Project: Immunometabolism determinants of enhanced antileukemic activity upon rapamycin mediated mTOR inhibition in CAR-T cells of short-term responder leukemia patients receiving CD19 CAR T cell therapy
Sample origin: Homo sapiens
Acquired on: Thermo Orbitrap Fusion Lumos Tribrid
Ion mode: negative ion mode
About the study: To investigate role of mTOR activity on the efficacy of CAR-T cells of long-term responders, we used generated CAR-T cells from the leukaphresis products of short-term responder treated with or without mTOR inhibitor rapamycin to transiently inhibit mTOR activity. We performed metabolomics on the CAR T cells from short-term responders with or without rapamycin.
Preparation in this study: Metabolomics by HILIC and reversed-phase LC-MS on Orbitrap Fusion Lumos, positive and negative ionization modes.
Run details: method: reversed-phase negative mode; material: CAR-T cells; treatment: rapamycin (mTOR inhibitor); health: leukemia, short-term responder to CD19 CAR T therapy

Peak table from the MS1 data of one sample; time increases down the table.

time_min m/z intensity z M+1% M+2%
1.71 464.943 1.0e5 - - -
1.71 269.941 1.0e5 - - -
1.71 242.979 8.9e4 - - -
1.71 455.995 8.7e4 - - -
1.71 247.031 8.2e4 - - -
1.71 201.958 8.2e4 - - -
1.71 504.994 8.0e4 - - -
1.71 199.038 7.9e4 - - -
1.71 420.010 7.6e4 - - -
1.71 232.914 7.5e4 - - -
1.71 143.951 7.2e4 - - -
1.72 171.947 7.0e5 - - -
1.72 159.860 5.9e5 - - -
1.72 223.918 5.1e5 - - -
1.72 127.870 5.1e5 - - -
1.72 239.913 4.8e5 - - -
1.72 178.920 4.5e5 - - -
1.72 147.030 3.7e5 - - -
1.72 228.942 3.1e5 - - -
1.72 217.883 2.6e5 - - -
1.72 259.872 2.5e5 - - -
1.72 263.009 2.2e5 - - -
1.72 225.915 1.9e5 - - -
1.72 369.022 1.9e5 - - -
1.72 227.973 1.8e5 - - -
1.72 351.927 1.8e5 - - -
1.72 180.921 1.6e5 - - -
1.72 169.900 1.5e5 - - -
1.72 275.889 1.5e5 - - -
1.72 411.969 1.4e5 - - -
1.72 289.926 1.3e5 - - -
1.72 258.949 1.3e5 - - -
1.72 420.917 1.2e5 - - -
1.72 313.052 1.2e5 - - -
1.72 320.950 1.1e5 - - -
1.72 299.955 1.1e5 - - -
1.72 129.019 9.3e4 - - -
1.72 161.857 9.2e4 - - -
1.72 229.953 8.9e4 - - -
1.72 129.867 8.9e4 - - -
1.72 401.940 8.6e4 - - -
1.72 228.916 8.3e4 - - -
1.72 410.888 8.0e4 - - -
1.72 179.928 7.8e4 - - -
1.72 258.997 7.7e4 - - -
1.72 172.947 7.7e4 - - -
1.72 320.997 7.4e4 - - -
1.73 259.816 2.8e5 - - -
1.73 114.027 1.6e5 - - -
1.73 273.901 1.2e5 - - -
1.73 190.950 1.1e5 - - -
1.73 180.917 1.0e5 - - -
1.73 189.957 8.5e4 - - -
1.73 182.917 8.0e4 - - -
1.73 367.943 7.7e4 - - -
1.74 196.957 2.1e5 - - -
1.74 524.111 1.0e5 - - -
1.74 218.982 9.8e4 - - -
1.74 504.209 9.4e4 - - -
1.75 359.970 7.4e5 1 11 -
1.75 337.988 6.4e5 1 11 -
1.75 328.993 2.1e5 - - -
1.75 535.139 1.7e5 - - -
1.75 555.040 1.4e5 - - -
1.75 417.929 9.8e4 - - -
1.75 427.958 8.8e4 - - -
1.75 426.877 7.5e4 - - -
1.76 307.059 5.5e5 1 13 -
1.76 137.036 3.1e5 - - -
1.76 122.894 2.4e5 - - -
1.76 336.986 2.2e5 - - -
1.76 329.041 1.7e5 - - -
1.76 436.907 1.3e5 - - -
1.76 217.083 1.2e5 - - -
1.76 403.892 8.1e4 - - -
1.77 253.004 6.5e5 1 7 34
1.77 315.004 5.1e5 - - -
1.77 349.989 4.7e5 1 18 -
1.77 274.986 3.3e5 - - -
1.77 534.986 1.1e5 - - -
1.77 276.983 1.1e5 - - -
1.77 558.103 1.1e5 - - -
1.77 543.092 1.1e5 - - -
1.77 542.108 1.1e5 - - -
1.77 564.090 9.2e4 - - -
1.77 124.891 8.1e4 - - -
1.77 580.085 7.9e4 - - -
1.78 316.952 5.7e5 1 12 -
1.78 345.934 5.7e5 1 7 -
1.78 319.910 5.3e5 1 6 61
1.78 112.015 4.4e5 - - -
1.78 177.034 3.9e5 - - -
1.78 487.973 3.9e5 1 21 -
1.78 442.014 2.2e5 - - -
1.78 393.887 2.2e5 - - -
1.78 457.043 2.2e5 - - -
1.78 239.943 2.2e5 - - -
1.78 153.869 2.1e5 - - -
1.78 412.073 1.9e5 - - -
1.78 355.887 1.9e5 - - -
1.78 541.986 1.8e5 1 25 -
1.78 132.038 1.8e5 - - -
1.78 357.884 1.7e5 - - -
1.78 631.114 1.6e5 - - -
1.78 443.003 1.5e5 - - -
1.78 196.044 1.5e5 - - -
1.78 155.866 1.5e5 - - -
1.78 532.897 1.4e5 1 32 -
1.78 189.980 1.3e5 - - -
1.78 543.934 1.3e5 - - -
1.78 265.967 1.3e5 - - -
1.78 468.999 1.3e5 - - -
1.78 286.941 1.2e5 - - -
1.78 414.929 1.2e5 - - -
1.78 151.964 1.1e5 - - -
1.78 281.938 1.1e5 - - -
1.78 585.950 1.1e5 - - -
1.78 594.898 1.1e5 - - -
1.78 463.995 9.5e4 - - -
1.78 159.977 9.3e4 - - -
1.78 241.940 8.4e4 - - -
1.78 429.054 7.3e4 - - -
1.78 292.013 7.3e4 - - -
1.79 217.027 5.3e5 1 8 -
1.79 203.966 4.6e5 - - -
1.79 249.972 3.3e5 - - -
1.79 263.032 3.2e5 - - -
1.79 496.920 3.1e5 - - -
1.79 285.014 3.1e5 - - -
1.79 291.967 2.9e5 - - -
1.79 435.014 2.6e5 1 18 -
1.79 165.987 2.4e5 - - -
1.79 111.009 2.2e5 - - -
1.79 247.956 2.1e5 2 19 -
1.79 563.968 2.1e5 1 23 -
1.79 176.028 2.0e5 - - -
1.79 662.043 2.0e5 1 29 -
1.79 518.902 1.9e5 - - -
1.79 684.025 1.7e5 1 27 -
1.79 151.055 1.7e5 - - -
1.79 447.017 1.7e5 - - -
1.79 533.038 1.6e5 - - -
1.79 456.009 1.6e5 - - -
1.79 513.004 1.4e5 1 36 -
1.79 289.968 1.3e5 - - -
1.79 367.915 1.3e5 - - -
1.79 330.973 1.3e5 - - -
1.79 292.956 1.3e5 - - -
1.79 277.967 1.1e5 - - -
1.79 456.996 1.1e5 - - -
1.79 565.916 1.0e5 - - -
1.79 284.941 1.0e5 - - -
1.79 133.045 8.3e4 - - -
1.79 295.967 8.3e4 - - -
1.79 692.973 7.9e4 - - -
1.79 400.019 7.6e4 - - -
1.80 409.054 3.3e5 1 13 -
1.80 439.984 3.1e5 1 17 -
1.80 289.937 2.4e5 - - -
1.80 256.972 2.2e5 - - -
1.80 103.920 1.7e5 - - -
1.80 461.966 1.2e5 - - -
1.80 383.858 1.0e5 - - -
1.80 356.945 9.3e4 - - -
1.80 204.974 8.9e4 - - -
1.80 444.851 7.9e4 - - -
1.80 464.984 7.8e4 - - -
1.80 554.879 7.6e4 1 45 -
1.81 438.885 1.8e5 - - -
1.81 279.908 1.2e5 - - -
1.81 271.954 8.9e4 - - -
1.81 161.992 7.9e4 - - -
1.82 114.989 6.8e5 - - -
1.83 231.885 2.2e5 - - -
1.84 361.949 6.9e5 1 10 -
1.84 331.020 4.4e5 1 9 -
1.84 353.002 1.4e5 - - -
1.84 497.924 1.2e5 - - -
1.84 506.872 7.3e4 - - -
1.85 212.911 7.5e5 - - -
1.85 151.026 2.9e5 - - -
1.85 114.287 9.0e4 - - -
1.85 111.706 8.9e4 - - -
1.85 213.911 8.8e4 - - -
1.87 180.973 3.6e5 - - -
1.87 210.963 2.9e5 - - -
1.87 264.934 1.3e5 - - -
1.87 334.911 1.1e5 - - -
1.87 377.867 9.7e4 - - -
1.88 371.901 3.0e5 - - -
1.88 394.890 1.9e5 - - -
1.88 258.916 1.2e5 - - -
1.88 316.875 1.0e5 - - -
1.88 326.903 8.0e4 - - -
1.88 494.816 7.5e4 - - -
1.88 260.916 7.4e4 - - -
1.89 152.978 3.5e5 - - -
1.89 154.974 3.0e5 - - -
1.89 293.885 1.0e5 - - -
1.89 289.068 9.9e4 - - -
